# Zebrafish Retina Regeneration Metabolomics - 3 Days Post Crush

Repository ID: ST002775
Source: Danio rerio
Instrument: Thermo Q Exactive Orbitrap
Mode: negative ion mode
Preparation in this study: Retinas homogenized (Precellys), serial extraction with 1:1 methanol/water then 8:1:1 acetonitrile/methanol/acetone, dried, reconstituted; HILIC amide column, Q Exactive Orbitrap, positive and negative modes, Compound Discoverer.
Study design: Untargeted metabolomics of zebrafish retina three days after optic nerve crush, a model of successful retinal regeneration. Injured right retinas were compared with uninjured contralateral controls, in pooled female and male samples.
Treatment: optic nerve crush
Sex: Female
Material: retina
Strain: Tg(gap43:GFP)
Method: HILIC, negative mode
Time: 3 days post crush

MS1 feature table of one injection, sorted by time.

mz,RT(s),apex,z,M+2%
99.925,677,1.5e5,-,-
371.900,677,9.9e4,-,-
396.932,677,8.1e4,-,-
334.874,677,3.7e4,-,-
180.956,677,3.1e4,-,-
194.910,677,3.1e4,-,-
166.993,677,2.2e4,-,-
163.076,677,2.1e4,-,-
147.029,678,7.2e4,-,-
426.844,678,3.6e4,-,-
158.090,678,2.9e4,-,-
172.105,678,2.8e4,-,-
295.192,678,2.1e4,-,-
124.003,679,3.7e4,-,-
410.828,679,2.9e4,-,-
143.034,680,2.7e4,-,-
449.824,680,2.2e4,-,-
196.904,681,1.3e5,-,-
351.861,681,1.1e5,-,-
270.889,681,9.7e4,-,-
179.997,681,2.5e4,-,-
99.925,682,1.7e5,-,-
474.855,682,6.2e4,-,-
369.872,682,5.2e4,-,-
429.838,682,3.3e4,-,-
526.803,682,2.8e4,-,-
320.839,683,4.9e4,-,-
74.032,683,2.7e4,-,-
349.864,684,1.3e5,-,-
426.789,684,5.7e4,-,-
156.998,685,2.2e5,-,-
368.872,685,1.9e5,-,-
274.881,685,1.7e5,-,-
124.003,685,4.0e4,-,-
176.895,685,3.6e4,-,-
252.884,685,3.4e4,-,-
367.875,685,3.0e4,-,-
352.858,686,1.2e5,1,-
428.839,686,8.4e4,-,-
427.842,686,6.9e4,-,-
448.847,686,6.6e4,-,-
508.814,686,4.3e4,-,-
366.822,686,3.6e4,-,-
431.836,686,3.3e4,-,-
255.961,686,3.2e4,-,-
225.062,686,2.9e4,-,-
371.869,687,2.3e5,-,-
196.902,687,2.1e5,1,-
291.894,687,8.0e4,-,-
147.029,687,6.3e4,-,-
240.946,687,2.4e4,-,-
214.189,687,2.0e4,-,-
632.828,688,4.2e4,-,-
254.882,688,3.5e4,-,-
412.825,688,3.5e4,-,-
141.020,688,2.9e4,-,-
161.045,688,2.6e4,-,-
446.849,689,4.6e4,-,-
134.024,689,2.4e4,-,-
370.924,691,2.3e5,-,-
372.866,691,1.6e5,-,-
470.829,691,1.1e5,-,-
275.881,691,4.4e4,-,-
221.182,691,4.0e4,-,-
650.785,691,3.0e4,-,-
430.836,692,1.0e5,-,-
654.810,692,5.0e4,-,-
574.804,692,4.9e4,-,-
300.913,692,4.5e4,-,-
239.836,692,3.6e4,-,-
632.774,692,2.7e4,-,-
512.840,693,2.2e5,1,-
534.822,693,4.1e4,-,-
166.012,693,3.6e4,-,-
211.170,693,3.1e4,-,-
232.931,693,3.0e4,-,-
428.785,693,2.4e4,-,-
174.954,694,1.8e5,-,-
572.807,694,1.5e5,-,-
435.862,694,1.2e5,-,-
332.885,694,9.5e4,-,-
436.859,694,9.0e4,-,-
191.092,694,3.9e4,-,-
472.826,694,3.2e4,-,-
238.836,695,1.3e5,-,-
452.818,695,4.3e4,-,-
514.836,696,5.3e4,-,-
136.936,696,3.7e4,-,-
183.102,696,3.3e4,-,-
166.050,696,2.7e4,-,-
434.807,696,2.6e4,-,-
494.829,697,1.2e5,-,-
375.895,697,7.4e4,-,-
573.806,697,5.4e4,-,-
205.160,697,3.8e4,-,-
310.912,697,3.0e4,-,-
163.039,697,2.7e4,-,-
194.082,697,2.6e4,-,-
392.852,698,7.3e4,-,-
294.896,698,4.5e4,-,-
394.903,698,3.7e4,-,-
170.833,698,3.7e4,-,-
163.840,698,2.8e4,-,-
127.049,698,2.6e4,-,-
295.192,698,2.2e4,-,-
352.848,699,4.6e4,-,-
146.053,699,3.8e4,-,-
420.847,699,2.3e4,-,-
136.015,699,2.1e4,-,-
452.873,700,8.7e4,-,-
257.961,700,7.4e4,-,-
471.829,700,3.5e4,-,-
372.843,700,3.2e4,-,-
313.907,700,2.8e4,-,-
335.939,701,4.7e4,-,-
232.920,701,3.6e4,-,-
310.893,701,3.4e4,-,-
208.098,701,2.7e4,-,-
393.905,702,6.8e4,-,-
278.931,702,5.0e4,-,-
354.833,702,4.9e4,-,-
336.797,702,4.3e4,-,-
316.983,703,9.2e4,-,-
254.907,703,3.7e4,-,-
410.818,703,3.3e4,-,-
294.832,704,1.9e5,1,-
376.892,704,6.5e4,-,-
316.925,704,5.4e4,-,-
365.268,704,5.0e4,-,-
342.799,704,5.0e4,-,-
295.888,704,4.5e4,-,-
264.161,704,4.4e4,-,-
314.874,704,4.0e4,-,-
258.845,704,3.5e4,-,-
119.024,704,3.1e4,-,-
312.907,705,1.1e5,-,-
258.958,705,4.9e4,-,-
339.797,705,4.3e4,-,-
495.829,705,4.0e4,-,-
496.974,705,3.9e4,-,-
190.859,705,3.8e4,-,-
133.076,706,2.6e5,-,-
334.939,706,2.1e5,-,-
350.851,706,8.5e4,-,-
141.020,706,5.7e4,-,-
371.923,706,5.7e4,-,-
149.060,706,4.2e4,-,-
450.821,706,4.1e4,-,-
215.859,706,3.9e4,-,-
175.887,706,3.7e4,-,-
161.942,706,3.6e4,-,-
87.019,706,3.3e4,-,-
293.946,707,2.0e5,-,-
310.957,707,1.7e5,-,-
196.994,707,1.5e5,-,-
294.943,707,1.5e5,-,-
144.045,707,1.1e5,-,-
116.914,707,8.0e4,-,-
334.994,707,5.4e4,-,-
218.858,707,5.1e4,-,-
186.158,707,3.6e4,-,-
396.765,707,3.5e4,-,-
132.899,707,3.4e4,-,-
159.893,707,3.2e4,-,-
175.087,707,3.1e4,-,-
141.923,708,1.1e5,-,-
374.950,708,7.5e4,-,-
380.256,708,5.1e4,-,-
207.946,708,5.0e4,-,-
372.921,708,3.8e4,-,-
452.927,708,3.4e4,-,-
166.014,709,1.2e5,-,-
167.065,709,7.0e4,-,-
116.920,710,7.9e4,-,-
152.043,710,3.8e4,-,-
161.045,710,3.8e4,-,-
158.935,711,2.5e5,-,-
174.954,711,2.1e5,-,-
116.941,711,9.7e4,-,-
161.942,711,5.7e4,-,-
292.881,713,4.4e4,-,-
119.024,713,4.3e4,-,-
82.029,714,2.6e5,-,-
116.034,714,5.1e4,-,-
461.016,714,4.4e4,-,-
201.113,714,4.2e4,-,-
368.861,714,4.1e4,-,-
180.956,714,4.0e4,-,-
476.909,714,3.9e4,-,-
339.924,714,3.6e4,-,-
235.921,715,6.5e4,-,-
141.020,715,5.4e4,-,-
187.134,715,3.9e4,-,-
286.888,715,3.9e4,-,-
160.954,715,3.7e4,-,-
232.931,715,3.6e4,-,-
116.944,716,6.6e4,-,-
317.903,716,6.2e4,-,-
134.035,716,5.2e4,-,-
112.039,716,3.5e4,-,-
220.147,717,3.8e4,-,-
158.965,717,3.7e4,-,-
161.941,718,6.8e4,-,-
97.930,718,4.8e4,-,-
131.989,718,3.9e4,-,-
247.171,718,3.5e4,-,-
174.954,719,1.6e5,-,-
352.225,719,6.1e4,-,-
141.020,719,6.0e4,-,-
152.043,719,5.1e4,-,-
99.044,719,4.7e4,-,-
136.016,719,3.9e4,-,-
87.724,719,3.6e4,-,-
301.072,719,3.2e4,-,-
377.870,719,3.0e4,-,-
183.102,720,4.7e4,-,-
180.041,720,3.5e4,-,-
132.019,721,1.9e5,-,-
215.017,721,7.3e4,-,-
496.974,721,4.7e4,-,-
159.935,721,4.7e4,-,-
158.959,721,4.7e4,-,-
389.165,721,4.5e4,-,-
130.095,721,3.9e4,-,-
116.024,721,3.5e4,-,-
121.040,722,1.0e5,-,-
116.915,722,7.1e4,-,-
176.127,722,4.6e4,-,-
353.217,722,3.9e4,-,-
148.023,722,3.7e4,-,-
207.946,722,3.4e4,-,-
158.945,723,6.8e4,-,-
191.092,723,4.4e4,-,-
175.087,723,3.5e4,-,-
317.780,724,5.4e4,-,-
228.205,724,4.8e4,-,-
198.931,725,2.5e5,-,-
105.045,725,4.8e4,-,-
186.158,725,3.3e4,-,-
341.825,726,7.5e4,-,-
390.295,726,3.8e4,-,-
216.898,726,3.7e4,-,-
175.887,726,3.7e4,-,-
110.975,726,3.5e4,-,-
110.035,726,3.4e4,-,-
141.030,726,3.0e4,-,-
203.904,727,5.6e4,-,-
215.129,727,4.4e4,-,-
108.019,727,4.1e4,-,-
121.040,729,8.8e4,-,-
158.912,729,5.5e4,-,-
187.134,729,5.3e4,-,-
197.154,729,4.8e4,-,-
254.907,729,4.1e4,-,-
116.944,730,7.3e4,-,-
156.894,730,5.3e4,-,-
240.942,730,4.8e4,-,-
123.055,731,5.9e4,-,-
117.926,731,5.0e4,-,-
299.858,731,4.9e4,-,-
110.024,731,4.2e4,-,-
239.068,731,3.7e4,-,-
124.006,731,3.6e4,-,-
176.127,732,4.2e4,-,-
134.080,732,4.1e4,-,-
226.109,732,3.0e4,-,-
375.180,733,6.6e4,-,-
177.040,733,5.3e4,-,-
136.016,733,3.8e4,-,-
251.149,733,3.3e4,-,-
172.106,734,4.8e4,-,-
177.903,734,4.6e4,-,-
192.111,734,3.9e4,-,-
101.980,736,1.6e5,-,-
116.936,736,5.1e4,-,-
339.924,737,7.7e4,-,-
158.932,737,6.0e4,-,-
190.859,737,3.7e4,-,-
216.880,737,3.2e4,-,-
205.135,738,3.9e4,-,-
225.062,738,3.1e4,-,-
147.029,739,1.1e5,-,-
337.237,739,7.6e4,-,-
200.173,739,5.8e4,-,-
171.027,739,5.5e4,-,-
170.996,739,5.4e4,-,-
243.900,739,5.0e4,-,-
131.989,739,5.0e4,-,-
297.154,739,5.0e4,-,-
130.095,739,4.4e4,-,-
160.954,739,4.4e4,-,-
411.113,739,4.0e4,-,-
323.814,739,3.9e4,-,-
438.687,739,3.8e4,-,-
221.082,740,6.2e4,-,-
258.845,740,5.6e4,-,-
103.003,740,4.6e4,-,-
271.951,740,4.2e4,-,-
175.087,740,3.7e4,-,-
68.013,740,3.5e4,-,-
125.035,740,3.2e4,-,-
126.952,741,5.2e4,-,-
124.003,741,4.2e4,-,-
148.095,741,4.2e4,-,-
158.955,741,4.0e4,-,-
180.956,741,3.5e4,-,-
498.971,742,5.7e4,-,-
417.901,742,4.7e4,-,-
339.762,742,4.5e4,-,-
110.975,742,3.4e4,-,-
87.019,742,3.4e4,-,-
143.034,743,4.5e4,-,-
76.969,743,4.3e4,-,-
176.904,743,3.3e4,-,-
141.055,745,5.2e4,-,-
265.938,745,3.7e4,-,-
396.765,745,3.2e4,-,-
146.053,746,3.2e4,-,-
202.906,747,1.3e5,-,-
88.003,747,4.3e4,-,-
121.040,748,7.1e4,-,-
97.930,748,5.3e4,-,-
352.225,748,4.9e4,-,-
260.863,748,3.4e4,-,-
235.979,748,3.2e4,-,-
158.942,749,2.5e5,-,-
308.905,749,3.9e4,-,-
158.965,750,4.8e4,-,-
176.082,750,4.7e4,-,-
176.127,750,4.1e4,-,-
247.171,750,2.9e4,-,-
338.762,751,1.3e5,-,-
316.780,751,1.2e5,-,-
80.011,751,6.3e4,-,-
157.921,751,4.8e4,-,-
374.950,751,4.5e4,-,-
429.052,751,4.3e4,-,-
217.003,751,3.7e4,-,-
163.911,752,4.8e4,-,-
396.932,752,3.8e4,-,-
162.019,752,3.6e4,-,-
240.970,752,3.4e4,-,-
175.087,753,3.8e4,-,-
108.019,753,3.1e4,-,-
138.910,754,2.4e5,-,-
201.113,754,6.1e4,-,-
94.004,754,5.4e4,-,-
172.106,754,4.2e4,-,-
186.158,754,3.7e4,-,-
281.886,754,3.5e4,-,-
339.797,754,3.5e4,-,-
207.114,755,3.2e4,-,-
161.943,756,7.8e4,-,-
191.007,756,7.5e4,-,-
215.129,756,5.5e4,-,-
117.926,756,5.2e4,-,-
90.027,756,4.9e4,-,-
158.925,756,4.7e4,-,-
240.942,756,4.6e4,-,-
146.053,756,4.0e4,-,-
171.027,756,3.9e4,-,-
223.927,758,1.8e5,-,-
116.941,758,8.0e4,-,-
121.040,758,6.6e4,-,-
158.959,758,6.1e4,-,-
119.024,758,4.6e4,-,-
192.111,758,4.0e4,-,-
274.881,758,3.4e4,-,-
286.884,759,7.1e4,-,-
116.934,759,6.0e4,-,-
149.060,759,4.2e4,-,-
87.729,759,4.1e4,-,-
265.938,759,3.6e4,-,-
158.917,760,5.6e4,-,-
112.039,760,4.6e4,-,-
97.930,760,4.2e4,-,-
113.054,760,3.0e4,-,-
117.931,761,9.0e4,-,-
213.150,761,5.1e4,-,-
353.217,761,4.3e4,-,-
221.182,761,3.1e4,-,-
202.906,762,1.2e5,-,-
132.991,763,9.2e4,-,-
242.873,763,4.2e4,-,-
98.948,763,3.2e4,-,-
264.161,764,4.5e4,-,-
235.121,764,3.5e4,-,-
130.095,764,3.4e4,-,-
336.797,764,3.4e4,-,-
175.087,764,3.1e4,-,-
496.974,765,4.4e4,-,-
138.030,765,4.0e4,-,-
138.875,765,3.9e4,-,-
244.917,765,3.0e4,-,-
141.020,766,6.0e4,-,-
288.899,766,3.2e4,-,-
215.859,766,2.7e4,-,-
168.986,767,9.5e4,-,-
315.928,767,5.5e4,-,-
342.799,767,4.3e4,-,-
